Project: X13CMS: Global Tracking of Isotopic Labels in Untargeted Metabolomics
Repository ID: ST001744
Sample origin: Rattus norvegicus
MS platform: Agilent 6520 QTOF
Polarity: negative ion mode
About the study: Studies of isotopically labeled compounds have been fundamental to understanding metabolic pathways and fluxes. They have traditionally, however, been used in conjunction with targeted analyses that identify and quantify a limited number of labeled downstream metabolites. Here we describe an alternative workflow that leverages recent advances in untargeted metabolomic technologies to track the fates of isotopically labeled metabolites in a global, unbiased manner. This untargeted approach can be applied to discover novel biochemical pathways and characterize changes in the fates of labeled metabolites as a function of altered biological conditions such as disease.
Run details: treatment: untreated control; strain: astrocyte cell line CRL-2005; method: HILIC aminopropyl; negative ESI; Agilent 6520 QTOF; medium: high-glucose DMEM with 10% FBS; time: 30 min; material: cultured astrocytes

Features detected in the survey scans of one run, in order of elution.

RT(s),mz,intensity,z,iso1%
2337,174.954,2.7e3,-,-
2338,187.095,3.1e3,-,-
2338,463.111,2.8e3,-,-
2339,173.083,2.6e3,-,-
2340,152.987,2.6e3,-,-
2350,201.008,2.6e3,-,-
2350,113.020,2.5e3,-,-
2351,199.020,2.6e3,-,-
2352,257.026,3.9e3,-,-
2353,178.987,3.2e3,-,-
2354,273.017,2.8e3,-,-
2354,273.020,3.2e3,-,-
2355,136.023,9.7e3,1,17
2355,196.070,5.4e3,-,-
2359,154.947,2.5e3,-,-
2362,99.043,8.0e3,-,-
2362,87.045,3.4e3,-,-
2364,234.027,2.6e3,-,-
2365,174.951,2.5e3,-,-
2367,171.004,4.0e3,-,-
2368,174.015,1.2e4,-,-
2369,614.095,6.2e3,-,-
2369,644.025,3.5e3,-,-
2369,650.035,3.2e3,-,-
2369,305.541,2.8e3,-,-
2370,268.996,2.8e3,-,-
2371,612.088,1.2e4,1,22
2371,449.056,3.3e3,-,-
2371,611.086,2.9e3,-,-
2373,129.018,4.3e3,-,-
2375,851.161,5.6e3,-,-
2375,428.077,4.1e3,1,29
2375,873.142,2.8e3,1,36
2375,321.089,2.4e3,-,-
2376,469.040,4.4e3,1,23
2376,296.054,3.4e3,-,-
2378,463.032,4.5e3,-,-
2380,71.014,4.0e3,-,-
2380,174.954,2.4e3,-,-
2381,259.020,6.5e3,-,-
2382,112.040,4.7e3,-,-
2383,138.970,1.4e4,-,-
2383,190.018,5.4e3,-,-
2383,266.938,3.9e3,-,-
2383,244.994,2.7e3,-,-
2383,691.123,2.6e3,-,-
2384,188.963,1.4e4,-,-
2384,357.097,4.2e3,-,-
2384,282.943,3.6e3,-,-
2384,210.910,5.9e3,-,-
2384,288.887,4.9e3,-,-
2385,261.007,6.7e3,-,-
2385,572.066,5.3e3,-,-
2385,593.044,4.7e3,-,-
2386,576.079,2.7e3,-,-
2386,291.019,2.5e3,-,-
2387,545.025,5.9e3,-,-
2387,208.952,2.7e3,-,-
2388,573.067,2.7e3,-,-
2389,570.059,3.0e3,-,-
2389,568.051,2.8e3,-,-
2389,535.032,2.5e3,-,-
2391,285.029,4.3e3,-,-
2391,176.928,3.2e3,-,-
2393,363.007,9.5e3,-,-
2393,525.042,4.8e3,-,-
2395,642.993,3.2e3,-,-
2399,621.009,3.2e3,-,-
2400,669.030,2.7e3,-,-
2401,97.960,6.7e3,-,-
2401,195.926,6.2e3,-,-
2402,316.870,2.5e3,-,-
2404,232.882,6.1e3,-,-
2405,218.905,4.5e3,-,-
2405,176.922,3.6e3,-,-
2405,330.858,3.0e3,-,-
2406,336.856,6.4e3,-,-
2407,420.008,4.6e3,-,-
2408,322.041,8.7e3,-,-
2409,238.890,3.3e3,-,-
2410,259.837,2.6e3,-,-
2414,252.913,1.0e4,-,-
2414,270.924,4.0e3,-,-
2414,138.983,4.0e3,-,-
2414,291.018,2.5e3,-,-
2415,60.993,4.6e3,-,-
2415,381.040,3.7e3,-,-
2415,230.994,2.8e3,-,-
2415,272.886,2.7e3,-,-
2416,166.013,1.2e4,-,-
2416,190.016,3.8e3,-,-
2416,417.069,3.7e3,1,27
2416,122.024,3.0e3,-,-
2417,146.020,2.5e3,-,-
2418,147.023,3.6e3,-,-
2420,626.190,4.4e3,-,-
2421,275.087,3.6e3,-,-
2421,122.966,3.1e3,-,-
2425,61.989,7.0e3,-,-
2426,265.074,2.5e3,-,-
2432,333.088,1.4e4,1,23
2434,368.035,4.2e3,-,-
2435,351.070,4.9e3,-,-
2436,255.111,6.2e3,1,21
2437,593.147,7.2e3,-,-
2445,116.928,7.9e3,-,-
2451,134.972,6.6e3,-,-
2455,100.985,7.3e3,-,-
2458,179.040,2.5e3,-,-
2460,56.996,9.0e3,-,-
2463,154.946,5.1e3,-,-
2463,173.956,3.5e3,-,-
2466,116.958,5.8e3,-,-
2466,232.922,5.0e3,-,-
2469,176.981,6.9e3,-,-
2470,200.986,7.0e3,-,-
2470,272.881,7.0e3,-,-
2470,137.022,4.3e3,-,-
2471,195.905,4.5e3,-,-
2471,88.988,4.1e3,-,-
2471,236.021,3.3e3,-,-
2473,330.895,3.9e3,-,-
2477,214.937,5.6e3,-,-
2478,330.889,3.4e3,-,-
2481,112.936,1.4e4,-,-
2484,232.905,3.1e3,-,-
2485,178.970,9.6e3,-,-
2485,198.916,5.9e3,-,-
2485,254.914,5.6e3,-,-
2486,412.878,1.2e4,-,-
2486,98.971,4.2e3,-,-
2486,330.887,3.5e3,-,-
2487,434.855,3.6e3,-,-
2487,336.884,3.5e3,-,-
2487,232.903,3.3e3,-,-
2489,510.852,2.5e3,-,-
2491,334.877,2.5e3,-,-
2493,175.946,3.8e3,-,-
2494,197.895,2.7e3,-,-
2497,178.883,3.5e3,-,-
2498,136.961,3.3e3,-,-
2503,118.950,6.8e3,-,-
2506,274.875,6.0e3,-,-
2508,234.912,6.9e3,-,-
2508,352.852,3.1e3,-,-
2508,386.030,2.7e3,-,-
2509,408.875,2.8e3,-,-
2510,330.897,5.7e3,1,17
2511,312.889,6.6e3,-,-
2512,252.922,1.2e4,-,-
2512,390.865,2.7e3,-,-
2514,112.040,3.4e3,-,-
2516,88.987,4.5e3,-,-
2518,133.013,1.1e4,-,-
2519,190.016,3.5e3,-,-
2520,145.013,9.4e3,-,-
2523,272.881,8.0e3,-,-
2535,305.566,9.7e3,1,18
2535,709.114,7.4e3,1,25
2536,731.096,4.5e3,-,-
2537,655.101,4.0e3,-,-
2538,593.148,3.6e3,-,-
2538,649.093,3.6e3,-,-
2545,195.904,6.0e3,-,-
2554,252.922,2.8e3,-,-
2555,116.928,7.6e3,-,-
2565,247.043,2.5e3,-,-
2592,362.047,6.3e3,-,-
2596,194.046,2.6e3,-,-
2598,194.936,4.8e3,-,-
2605,194.931,4.6e3,-,-
2611,194.934,4.2e3,-,-
2631,194.904,4.1e3,-,-
2637,193.052,4.0e3,-,-
2646,247.049,2.7e3,-,-
2650,194.935,3.9e3,-,-
2684,194.924,3.4e3,-,-
